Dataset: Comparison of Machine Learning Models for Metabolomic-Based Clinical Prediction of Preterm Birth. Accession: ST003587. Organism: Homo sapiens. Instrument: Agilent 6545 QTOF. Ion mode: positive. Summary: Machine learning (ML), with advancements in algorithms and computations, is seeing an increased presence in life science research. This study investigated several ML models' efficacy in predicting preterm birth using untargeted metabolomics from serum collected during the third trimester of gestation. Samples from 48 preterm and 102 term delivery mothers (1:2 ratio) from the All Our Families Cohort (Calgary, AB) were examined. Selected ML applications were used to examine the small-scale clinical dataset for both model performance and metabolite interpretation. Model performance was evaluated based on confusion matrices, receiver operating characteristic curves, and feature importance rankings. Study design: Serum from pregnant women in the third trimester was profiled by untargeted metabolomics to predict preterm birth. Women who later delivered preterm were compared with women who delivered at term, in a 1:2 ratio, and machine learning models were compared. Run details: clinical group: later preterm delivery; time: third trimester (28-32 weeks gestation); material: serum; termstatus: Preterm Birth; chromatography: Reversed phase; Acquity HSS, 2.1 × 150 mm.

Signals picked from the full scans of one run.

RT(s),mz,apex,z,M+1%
97,190.107,1.4e3,-,-
97,260.113,5.5e2,-,-
98,136.041,6.7e2,-,-
98,232.129,4.0e3,-,-
98,234.133,5.5e2,-,-
98,138.052,2.6e3,-,-
98,321.160,8.9e2,-,-
99,204.011,8.1e2,-,-
100,251.136,1.1e3,-,-
100,104.040,5.2e2,-,-
100,186.056,1.0e3,-,-
101,191.972,5.5e2,-,-
101,94.504,9.5e2,-,-
101,66.005,1.9e3,-,-
101,241.067,6.2e2,-,-
102,137.019,8.0e2,-,-
102,204.123,1.7e3,-,-
102,152.070,1.3e3,-,-
102,286.043,8.6e2,-,-
102,129.066,6.6e2,-,-
102,246.206,9.1e2,-,-
103,116.070,3.8e3,-,-
103,225.124,9.9e2,-,-
103,88.076,8.6e2,-,-
103,102.001,7.6e2,-,-
103,178.011,5.6e2,-,-
103,150.053,3.2e3,-,-
103,146.118,1.6e3,-,-
103,247.109,1.1e3,-,-
103,144.066,5.4e2,-,-
104,200.128,5.8e2,-,-
104,86.518,2.6e3,-,-
105,289.089,2.0e3,-,-
105,162.036,1.6e3,-,-
105,165.063,7.9e2,-,-
105,237.035,1.1e3,-,-
105,365.086,8.8e2,-,-
105,253.068,7.7e2,-,-
105,97.969,7.0e2,-,-
105,323.064,6.8e2,-,-
105,229.087,5.3e2,-,-
106,198.149,3.1e3,1,13
106,116.013,6.1e2,-,-
107,327.095,8.5e2,-,-
107,113.963,3.7e3,-,-
107,155.068,3.2e3,-,-
107,131.002,2.6e3,-,-
107,189.010,2.1e3,-,-
107,124.991,1.8e3,-,-
107,133.052,1.5e3,-,-
107,72.937,1.3e3,-,-
107,247.108,7.0e2,-,-
107,197.079,6.0e2,-,-
107,235.048,3.0e3,-,-
107,109.023,7.0e2,-,-
107,97.991,5.8e2,-,-
107,314.120,5.2e2,-,-
108,112.991,1.2e3,-,-
108,227.052,6.0e2,-,-
108,219.054,5.7e2,-,-
108,69.033,5.9e2,-,-
109,193.997,1.8e3,-,-
109,169.058,1.7e3,-,-
109,179.079,9.8e2,-,-
110,147.052,5.9e2,-,-
111,151.096,9.8e2,-,-
111,95.026,8.5e2,-,-
111,284.111,7.5e2,-,-
112,255.084,1.1e3,-,-
112,141.958,3.6e3,-,-
112,143.068,2.9e3,-,-
112,259.078,1.5e3,-,-
113,217.098,8.8e2,-,-
114,187.057,1.5e3,-,-
114,137.998,5.3e2,-,-
114,275.109,1.2e3,-,-
114,116.017,1.0e3,-,-
114,293.146,1.8e3,-,-
114,157.047,9.8e2,-,-
114,212.128,5.4e2,-,-
115,124.544,5.7e2,-,-
115,235.034,4.2e3,-,-
115,210.074,2.2e3,-,-
115,171.020,2.8e3,-,-
116,223.105,3.1e3,-,-
116,196.095,2.6e3,-,-
116,269.112,1.3e3,-,-
116,100.076,1.1e3,-,-
116,217.038,6.9e2,-,-
116,269.185,2.1e3,1,17
116,189.123,1.3e3,-,-
117,90.091,1.0e3,-,-
118,277.058,8.3e2,-,-
118,139.034,2.6e3,-,-
118,147.002,2.1e3,-,-
118,181.058,1.3e3,-,-
118,167.056,1.2e3,-,-
118,113.523,1.2e3,-,-
118,159.077,5.3e2,-,-
119,141.072,1.5e3,-,-
119,214.143,6.0e2,-,-
119,162.058,1.2e3,-,-
119,246.206,8.6e2,-,-
119,289.089,4.2e3,1,11
119,204.123,2.7e3,-,-
119,145.034,8.3e2,-,-
120,273.094,1.2e3,-,-
121,419.195,2.1e3,-,-
121,234.133,2.6e3,1,13
121,182.079,1.5e3,-,-
121,183.063,1.2e3,-,-
122,228.574,1.6e3,-,-
122,185.040,5.5e2,-,-
122,217.154,2.9e3,-,-
122,253.118,1.6e3,-,-
122,201.073,1.2e3,-,-
122,440.173,1.0e3,-,-
122,88.075,7.4e2,-,-
123,239.077,1.3e3,-,-
123,262.128,9.1e2,-,-
123,321.141,5.7e2,-,-
123,246.103,2.0e3,1,22
124,188.128,6.6e2,-,-
124,239.175,6.6e2,-,-
125,83.086,6.7e2,-,-
125,181.133,5.5e2,-,-
126,144.048,2.4e3,-,-
126,170.154,1.6e3,-,-
126,159.065,6.2e2,-,-
127,122.097,1.9e3,-,-
127,281.090,5.6e2,-,-
127,127.073,1.3e3,-,-
128,189.043,1.7e3,-,-
128,81.010,5.7e2,-,-
128,118.047,5.5e2,-,-
128,294.154,7.0e2,-,-
129,242.099,5.4e2,-,-
130,88.932,7.2e2,-,-
130,187.094,3.9e3,-,-
130,166.047,9.9e2,-,-
132,227.052,9.5e2,-,-
132,132.053,7.6e2,-,-
132,155.001,1.5e3,-,-
132,101.060,1.1e3,-,-
132,162.091,1.0e3,-,-
132,186.074,6.8e2,-,-
133,210.074,7.5e2,-,-
133,124.076,6.6e2,-,-
133,161.019,4.0e3,-,-
133,139.036,1.9e3,-,-
133,167.056,1.6e3,-,-
133,99.044,1.6e3,-,-
133,247.049,1.2e3,-,-
133,98.518,6.4e2,-,-
134,157.047,1.5e3,-,-
134,142.939,8.3e2,-,-
134,267.134,2.4e3,-,-
134,124.028,1.5e3,-,-
135,320.095,1.1e3,-,-
136,171.063,3.1e3,-,-
136,228.066,6.9e2,-,-
136,204.123,1.7e3,-,-
136,224.128,5.6e2,-,-
137,122.964,8.9e2,-,-
137,164.920,9.7e2,-,-
137,216.196,5.7e2,-,-
138,228.968,1.1e3,-,-
138,213.073,3.5e3,1,10
138,247.128,1.6e3,1,15
140,237.113,7.1e2,-,-
141,149.021,6.4e2,-,-
142,160.096,6.7e2,-,-
142,155.068,6.1e2,-,-
142,90.008,5.5e2,-,-
143,164.032,1.1e3,-,-
143,246.103,3.1e3,-,-
143,68.993,3.1e3,-,-
143,177.948,5.4e2,-,-
143,237.119,5.4e2,-,-
144,489.228,5.7e2,-,-
144,229.104,9.3e2,-,-
144,188.127,6.5e2,-,-
144,254.138,5.7e2,-,-
145,182.985,1.0e3,-,-
145,247.105,6.4e2,-,-
145,157.096,3.9e3,-,-
145,81.521,1.2e3,-,-
145,279.100,7.6e2,-,-
146,61.008,1.3e3,-,-
146,217.098,8.1e2,-,-
146,239.138,6.0e2,-,-
146,111.092,2.2e3,-,-
146,192.065,8.6e2,-,-
146,94.065,5.5e2,-,-
147,209.092,4.0e3,1,11
147,202.144,1.7e3,-,-
147,136.076,1.3e3,-,-
147,163.034,1.2e3,-,-
147,201.073,1.9e3,-,-
147,224.089,1.1e3,-,-
148,227.186,1.4e3,-,-
148,195.082,3.0e3,-,-
148,215.052,8.7e2,-,-
148,152.068,1.3e3,-,-
148,168.063,9.0e2,-,-
149,275.109,1.1e3,-,-
150,243.083,2.4e3,1,11
150,226.105,1.1e3,-,-
151,185.078,2.1e3,-,-
151,105.070,1.6e3,-,-
151,118.065,9.7e2,-,-
151,167.068,6.4e2,-,-
152,172.097,2.7e3,-,-
152,102.047,1.3e3,-,-
152,471.230,1.0e3,-,-
152,258.109,6.6e2,-,-
152,93.070,1.9e3,-,-
152,119.072,1.3e3,-,-
152,324.160,1.2e3,-,-
152,105.044,7.3e2,-,-
152,266.011,5.3e2,-,-
152,91.055,3.2e3,1,9
152,283.165,2.0e3,-,-
152,282.119,1.9e3,-,-
152,280.092,6.3e2,-,-
152,148.544,6.3e2,-,-
152,301.999,5.4e2,-,-
152,148.076,5.3e2,-,-
153,250.038,1.2e3,-,-
153,296.080,8.9e2,-,-
153,108.052,6.3e2,-,-
153,210.050,3.2e3,-,-
153,77.039,3.0e3,-,-
153,191.079,8.1e2,-,-
153,98.060,6.6e2,-,-
153,79.055,5.6e2,-,-
154,310.127,6.5e2,-,-
154,328.138,1.6e3,-,-
154,225.123,1.2e3,-,-
155,279.131,9.1e2,-,-
155,132.053,7.7e2,-,-
155,169.095,5.6e2,-,-
155,175.108,1.5e3,-,-
155,124.065,9.0e2,-,-
155,118.047,2.7e3,-,-
155,281.090,6.2e2,-,-
155,97.991,5.6e2,-,-
155,195.061,5.3e2,-,-
156,265.154,1.0e3,-,-
156,273.094,5.8e2,-,-
156,92.536,2.4e3,-,-
156,87.081,2.1e3,-,-
157,105.091,5.6e2,-,-
157,69.070,5.3e2,-,-
158,224.089,1.5e3,-,-
158,222.127,1.3e3,-,-
159,221.127,1.1e3,-,-
159,155.068,6.1e2,-,-
159,199.058,3.9e3,-,-
159,184.028,9.9e2,-,-
160,203.053,1.7e3,-,-
160,90.029,8.0e2,-,-
160,90.091,3.1e3,-,-
161,158.118,2.0e3,-,-
161,285.178,2.2e3,-,-
161,114.092,1.5e3,-,-
162,261.059,7.9e2,-,-
162,204.123,2.5e3,-,-
162,125.071,1.7e3,-,-
162,128.951,7.7e2,-,-
165,190.143,8.7e2,-,-
165,152.069,5.8e2,-,-
165,180.101,1.5e3,-,-
165,187.094,1.2e3,-,-
166,120.531,5.7e2,-,-
166,186.074,1.1e3,-,-
166,217.104,7.8e2,-,-
166,430.191,6.1e2,-,-
167,205.045,1.6e3,-,-
167,164.069,1.5e3,-,-
167,125.060,7.5e2,-,-
167,193.095,6.4e2,-,-
167,146.041,6.1e2,-,-
167,326.243,9.0e2,-,-
168,184.066,1.7e3,-,-
168,242.099,5.6e2,-,-
168,195.063,6.3e2,-,-
168,169.084,5.2e2,-,-
169,240.084,1.1e3,-,-
169,186.956,5.6e2,-,-
169,269.149,5.5e2,-,-
169,295.128,2.5e3,1,15
169,205.094,1.3e3,-,-
169,185.078,2.3e3,-,-
170,158.003,1.3e3,-,-
170,334.173,1.3e3,-,-
170,224.127,1.0e3,-,-
170,185.042,9.7e2,-,-
170,263.080,6.3e2,-,-
170,321.141,3.4e3,-,-
170,299.159,1.3e3,-,-
170,147.052,1.1e3,-,-
171,307.162,1.4e3,-,-
171,216.122,6.4e2,-,-
171,320.156,1.2e3,-,-
172,218.175,8.0e2,-,-
172,224.090,1.7e3,-,-
172,205.134,6.3e2,-,-
172,171.063,2.7e3,-,-
173,167.068,2.7e3,-,-
173,215.089,8.9e2,-,-
173,217.087,1.3e3,-,-
173,221.089,8.7e2,-,-
173,144.102,5.7e2,-,-
173,163.092,5.4e2,-,-
174,200.071,2.0e3,-,-
174,319.138,8.7e2,-,-
174,140.089,5.5e2,-,-
174,123.092,9.1e2,-,-
174,311.122,6.9e2,-,-
174,342.154,6.5e2,-,-
174,130.065,6.3e2,-,-
175,244.154,1.3e3,-,-
175,247.105,5.8e2,-,-
175,302.147,1.4e3,-,-
175,81.521,1.2e3,-,-
176,259.075,5.7e2,-,-
176,84.959,2.0e3,-,-
176,194.078,1.4e3,-,-
176,218.138,5.5e2,-,-
176,102.092,3.5e3,-,-
176,198.074,8.9e2,-,-
177,209.079,1.3e3,-,-
177,305.065,9.3e2,-,-
177,555.276,6.0e2,-,-
177,126.091,9.0e2,-,-
177,107.542,6.9e2,-,-
177,104.008,6.4e2,-,-
177,87.028,6.0e2,-,-
177,195.123,3.4e3,1,9
177,219.054,1.5e3,-,-
177,223.144,5.8e2,-,-
178,164.069,2.1e3,-,-
178,181.047,1.3e3,-,-
178,158.037,5.9e2,-,-
178,133.052,5.5e2,-,-
178,116.070,2.3e3,-,-
178,117.039,1.6e3,-,-
178,155.117,6.4e2,-,-
178,230.175,5.6e2,-,-
178,279.075,1.4e3,-,-
178,155.068,1.3e3,-,-
178,264.613,6.1e2,-,-
178,158.154,5.6e2,-,-
179,125.107,3.9e3,1,7
179,108.081,1.1e3,-,-
179,212.128,8.0e2,-,-
179,273.094,1.1e3,-,-
179,220.118,8.4e2,-,-
180,228.120,1.3e3,-,-
180,242.099,1.3e3,-,-
180,395.177,6.4e2,-,-
180,379.710,6.1e2,-,-
180,180.063,1.4e3,-,-
180,176.069,9.7e2,-,-
181,231.084,4.2e3,1,9
181,437.311,1.3e3,1,25
181,249.159,1.6e3,-,-
182,147.031,1.2e3,-,-
182,289.125,1.3e3,-,-
182,146.118,7.3e2,-,-
182,210.074,5.8e2,-,-
182,226.105,3.1e3,-,-
182,167.068,2.3e3,-,-
182,173.079,1.0e3,-,-
182,291.131,6.5e2,-,-
183,305.120,2.0e3,-,-
183,231.120,6.5e2,-,-
183,218.138,7.4e2,-,-
183,254.099,6.1e2,-,-
183,211.144,6.0e2,-,-
183,572.340,5.3e2,-,-
184,178.070,7.2e2,-,-
184,241.104,6.0e2,-,-
184,238.107,1.3e3,-,-
184,254.136,5.2e2,-,-
184,107.966,1.3e3,-,-
184,257.149,1.0e3,-,-
184,334.111,6.6e2,-,-
185,257.099,3.6e3,1,12
185,171.099,3.5e3,-,-
185,288.031,1.7e3,-,-
185,192.099,1.6e3,-,-
185,265.024,1.3e3,-,-
185,339.027,1.3e3,-,-
185,451.104,1.3e3,-,-
185,203.054,9.0e2,-,-
185,247.128,6.2e2,-,-
185,506.245,5.8e2,-,-
185,190.047,5.6e2,-,-
